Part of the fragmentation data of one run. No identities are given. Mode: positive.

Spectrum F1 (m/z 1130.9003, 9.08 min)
Abundant, over 50% at m/z 226.1199 / 282.1818 / 380.1830 / 432.1896.
Less abundant, 15 to 50% at m/z 169.0968 / 665.3318 / 972.4799 / 1108.5546.

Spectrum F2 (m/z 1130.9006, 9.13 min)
Abundant, over 50% at m/z 380.1819 / 390.2028 / 432.1874.
Less abundant, 15 to 50% at m/z 169.0972 / 226.1186 / 277.1180 / 282.1811 / 493.2659 / 502.2310 / 524.2435 / 616.3014 / 1047.4764 / 1108.5525.
Low abundance, up to 15% at m/z 86.0965 / 972.4811.

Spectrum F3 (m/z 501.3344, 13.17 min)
Abundant, over 50% at m/z 104.1074 / 501.3308.
Less abundant, 15 to 50% at m/z 445.2684.
Low abundance, up to 15% at m/z 146.9823 / 184.0738.

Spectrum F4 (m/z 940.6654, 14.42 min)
Abundant, over 50% at m/z 466.3286.
Less abundant, 15 to 50% at m/z 294.3157.
Low abundance, up to 15% at m/z 155.0103 / 312.3261.

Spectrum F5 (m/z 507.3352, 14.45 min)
Abundant, over 50% at m/z 104.1072.
Less abundant, 15 to 50% at m/z 184.0735.
Low abundance, up to 15% at m/z 86.0968 / 125.0000.

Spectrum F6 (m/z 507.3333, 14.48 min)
Abundant, over 50% at m/z 104.1074.
Less abundant, 15 to 50% at m/z 184.0735.
Low abundance, up to 15% at m/z 125.0003.

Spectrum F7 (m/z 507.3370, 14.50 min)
Abundant, over 50% at m/z 104.1073.
Less abundant, 15 to 50% at m/z 184.0735.
Low abundance, up to 15% at m/z 86.0968 / 125.0001.

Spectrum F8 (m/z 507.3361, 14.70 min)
Abundant, over 50% at m/z 104.1073.
Less abundant, 15 to 50% at m/z 184.0735.
Low abundance, up to 15% at m/z 125.0000.

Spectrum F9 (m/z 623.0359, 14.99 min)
Abundant, over 50% at m/z 184.0731 / 540.0063.
Less abundant, 15 to 50% at m/z 331.9536 / 393.9711.

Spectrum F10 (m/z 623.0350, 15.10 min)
Abundant, over 50% at m/z 184.0737 / 393.9712 / 540.0064.
Less abundant, 15 to 50% at m/z 331.9536.

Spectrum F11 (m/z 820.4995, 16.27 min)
Abundant, over 50% at m/z 277.1802 / 820.4969.
Less abundant, 15 to 50% at m/z 137.0604 / 802.4861.
Low abundance, up to 15% at m/z 81.0703 / 351.2180 / 617.4772.

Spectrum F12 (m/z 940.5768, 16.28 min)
Abundant, over 50% at m/z 262.2534 / 518.4929.
Less abundant, 15 to 50% at m/z 500.4828.
Low abundance, up to 15% at m/z 95.0862 / 245.2275 / 280.2639 / 778.5208 / 922.5620 / 940.5698.

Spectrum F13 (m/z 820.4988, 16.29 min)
Abundant, over 50% at m/z 277.1801.
Less abundant, 15 to 50% at m/z 137.0599 / 249.1849 / 617.4758 / 802.4854 / 820.4948.
Low abundance, up to 15% at m/z 111.0443 / 184.0736.

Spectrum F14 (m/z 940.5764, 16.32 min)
Abundant, over 50% at m/z 262.2524 / 518.4919.
Less abundant, 15 to 50% at m/z 500.4828.
Low abundance, up to 15% at m/z 778.5196 / 922.5591 / 940.5744.

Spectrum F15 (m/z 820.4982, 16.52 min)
Abundant, over 50% at m/z 277.1800.
Less abundant, 15 to 50% at m/z 137.0603 / 249.1855 / 820.4949.
Low abundance, up to 15% at m/z 111.0444 / 138.0639 / 184.0737 / 203.1795 / 231.1747 / 341.3048 / 351.2169 / 617.4768 / 635.4877 / 802.4841.

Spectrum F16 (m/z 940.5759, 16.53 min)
Abundant, over 50% at m/z 262.2530 / 518.4917.
Less abundant, 15 to 50% at m/z 500.4823.
Low abundance, up to 15% at m/z 97.1018 / 280.2634 / 778.5215 / 922.5615 / 940.5714.

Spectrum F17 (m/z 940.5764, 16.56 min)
Abundant, over 50% at m/z 262.2530 / 518.4931.
Less abundant, 15 to 50% at m/z 280.2644 / 500.4836.
Low abundance, up to 15% at m/z 95.0862 / 97.1015 / 245.2272 / 760.5131 / 778.5190 / 922.5620 / 940.5724.

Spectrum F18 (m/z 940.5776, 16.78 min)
Abundant, over 50% at m/z 262.2525 / 518.4927.
Less abundant, 15 to 50% at m/z 500.4819 / 533.2535.
Low abundance, up to 15% at m/z 95.0855 / 280.2637 / 778.5206 / 922.5613 / 940.5733.

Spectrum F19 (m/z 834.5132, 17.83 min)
Abundant, over 50% at m/z 277.1800.
Less abundant, 15 to 50% at m/z 137.0601 / 184.0736 / 249.1852 / 834.5096.
Low abundance, up to 15% at m/z 111.0442 / 203.1795 / 231.1741 / 341.3050 / 617.4774 / 649.5007 / 802.4837.

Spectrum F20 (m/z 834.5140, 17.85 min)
Abundant, over 50% at m/z 277.1801.
Less abundant, 15 to 50% at m/z 137.0603 / 184.0737 / 249.1853 / 834.5103.
Low abundance, up to 15% at m/z 111.0445 / 203.1792 / 231.1749 / 341.3055 / 351.2172 / 364.2123 / 617.4768 / 649.5018 / 802.4843.

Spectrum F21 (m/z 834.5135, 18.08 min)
Abundant, over 50% at m/z 277.1799.
Less abundant, 15 to 50% at m/z 137.0600 / 249.1851 / 834.5109.
Low abundance, up to 15% at m/z 111.0443 / 184.0734 / 203.1795 / 231.1747 / 341.3056 / 351.2175 / 364.2122 / 617.4767 / 649.5023 / 802.4845.

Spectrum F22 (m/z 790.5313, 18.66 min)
Abundant, over 50% at m/z 184.0735.
Less abundant, 15 to 50% at m/z 277.1802 / 790.5268.
Low abundance, up to 15% at m/z 137.0597 / 333.2418 / 649.5035.

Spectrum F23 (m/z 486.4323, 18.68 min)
Abundant, over 50% at m/z 184.2059.
Less abundant, 15 to 50% at m/z 202.2168 / 486.4301.
Low abundance, up to 15% at m/z 97.1013.

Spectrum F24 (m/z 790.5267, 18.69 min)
Abundant, over 50% at m/z 184.0734 / 277.1802.
Less abundant, 15 to 50% at m/z 137.0600 / 790.5224.
Low abundance, up to 15% at m/z 333.2431 / 617.4770 / 649.5031.

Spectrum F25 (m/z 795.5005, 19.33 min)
Abundant, over 50% at m/z 184.0735 / 795.4995.
Low abundance, up to 15% at m/z 86.0972 / 517.2765.

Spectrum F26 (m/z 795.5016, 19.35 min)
Abundant, over 50% at m/z 184.0735 / 795.4995.
Low abundance, up to 15% at m/z 104.1074 / 517.2776.

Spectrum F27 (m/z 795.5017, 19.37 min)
Abundant, over 50% at m/z 184.0734 / 795.4996.
Low abundance, up to 15% at m/z 104.1074 / 517.2773.

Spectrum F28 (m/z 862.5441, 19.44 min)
Abundant, over 50% at m/z 305.2112 / 862.5431.
Less abundant, 15 to 50% at m/z 137.0599 / 184.0736 / 277.2164 / 441.2972.
Low abundance, up to 15% at m/z 259.2063 / 341.3038 / 645.5079 / 677.5366 / 830.5148.

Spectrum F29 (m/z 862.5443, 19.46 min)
Abundant, over 50% at m/z 305.2110.
Less abundant, 15 to 50% at m/z 137.0595 / 277.2161 / 441.2971 / 862.5411.
Low abundance, up to 15% at m/z 184.0732 / 341.3051 / 645.5081 / 677.5330 / 830.5148.

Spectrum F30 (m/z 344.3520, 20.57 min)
Abundant, over 50% at m/z 235.2166 / 249.2317.
Less abundant, 15 to 50% at m/z 135.0910.

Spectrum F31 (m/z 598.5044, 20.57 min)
Abundant, over 50% at m/z 85.0285 / 598.5028.
Low abundance, up to 15% at m/z 81.0703 / 101.0710 / 163.1482.

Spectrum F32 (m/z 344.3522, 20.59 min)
Abundant, over 50% at m/z 235.2167 / 249.2325.
Less abundant, 15 to 50% at m/z 135.0912 / 149.1075.
Low abundance, up to 15% at m/z 233.2015.

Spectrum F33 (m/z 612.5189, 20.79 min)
Abundant, over 50% at m/z 85.0281 / 612.5173.
Low abundance, up to 15% at m/z 81.0697 / 97.1007 / 177.1628.

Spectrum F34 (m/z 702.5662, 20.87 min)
Abundant, over 50% at m/z 85.0284 / 702.5646.
Low abundance, up to 15% at m/z 121.1011 / 144.1023.

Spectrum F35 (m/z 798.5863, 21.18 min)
Abundant, over 50% at m/z 104.1070 / 798.5867.
Less abundant, 15 to 50% at m/z 132.1019 / 184.0732.
Low abundance, up to 15% at m/z 105.1101.

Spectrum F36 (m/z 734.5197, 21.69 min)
Abundant, over 50% at m/z 104.1067 / 734.5173.
Less abundant, 15 to 50% at m/z 132.1016.
Low abundance, up to 15% at m/z 85.0286 / 731.6024.

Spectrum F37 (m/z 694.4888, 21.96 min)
Abundant, over 50% at m/z 104.1068 / 694.4865.
Less abundant, 15 to 50% at m/z 132.1015.
Low abundance, up to 15% at m/z 86.0967.

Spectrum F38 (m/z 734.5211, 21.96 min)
Abundant, over 50% at m/z 104.1067 / 734.5177.
Less abundant, 15 to 50% at m/z 132.1018.
Low abundance, up to 15% at m/z 178.1073.

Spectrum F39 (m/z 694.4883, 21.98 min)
Abundant, over 50% at m/z 104.1069 / 694.4869.
Less abundant, 15 to 50% at m/z 132.1017.
Low abundance, up to 15% at m/z 86.0966.

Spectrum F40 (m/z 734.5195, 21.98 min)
Abundant, over 50% at m/z 104.1069 / 734.5172.
Less abundant, 15 to 50% at m/z 132.1017.
Low abundance, up to 15% at m/z 178.1073.

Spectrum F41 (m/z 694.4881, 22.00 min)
Abundant, over 50% at m/z 104.1068 / 694.4876.
Less abundant, 15 to 50% at m/z 132.1016.

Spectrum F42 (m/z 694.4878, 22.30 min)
Abundant, over 50% at m/z 104.1069 / 694.4868.
Less abundant, 15 to 50% at m/z 132.1020.
Low abundance, up to 15% at m/z 86.0961.

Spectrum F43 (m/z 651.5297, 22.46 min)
Abundant, over 50% at m/z 101.0709.
Less abundant, 15 to 50% at m/z 104.1069.
Low abundance, up to 15% at m/z 132.1014.

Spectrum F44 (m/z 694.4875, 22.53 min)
Abundant, over 50% at m/z 104.1069 / 694.4872.
Less abundant, 15 to 50% at m/z 132.1018.
Low abundance, up to 15% at m/z 86.0967.

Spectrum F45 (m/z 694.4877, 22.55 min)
Abundant, over 50% at m/z 104.1067 / 694.4852.
Less abundant, 15 to 50% at m/z 132.1015.
Low abundance, up to 15% at m/z 85.0285.

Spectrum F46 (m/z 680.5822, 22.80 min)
Abundant, over 50% at m/z 85.0282 / 680.5816.
Low abundance, up to 15% at m/z 81.0698 / 104.1068.

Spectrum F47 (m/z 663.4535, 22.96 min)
Abundant, over 50% at m/z 439.2032 / 495.2654 / 663.4517.
Less abundant, 15 to 50% at m/z 383.1396 / 607.3887.
Low abundance, up to 15% at m/z 307.1084 / 551.3286.

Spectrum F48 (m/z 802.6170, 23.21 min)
Abundant, over 50% at m/z 104.1067 / 802.6171.
Less abundant, 15 to 50% at m/z 132.1016 / 184.0726.
Low abundance, up to 15% at m/z 800.5974.

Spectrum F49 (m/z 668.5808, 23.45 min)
Abundant, over 50% at m/z 85.0282 / 668.5804.
Low abundance, up to 15% at m/z 95.0853 / 104.1073 / 297.2050.

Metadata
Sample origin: Orbicella faveolata
Instrument: impact II
Preparation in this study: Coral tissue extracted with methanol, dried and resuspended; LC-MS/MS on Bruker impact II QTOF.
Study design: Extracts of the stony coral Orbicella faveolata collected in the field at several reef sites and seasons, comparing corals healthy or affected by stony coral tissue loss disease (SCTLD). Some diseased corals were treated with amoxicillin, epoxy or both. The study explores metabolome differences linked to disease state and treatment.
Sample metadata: health: healthy (SCTLD absent); material: coral tissue extract; setting: Sand; time: Summer
Project: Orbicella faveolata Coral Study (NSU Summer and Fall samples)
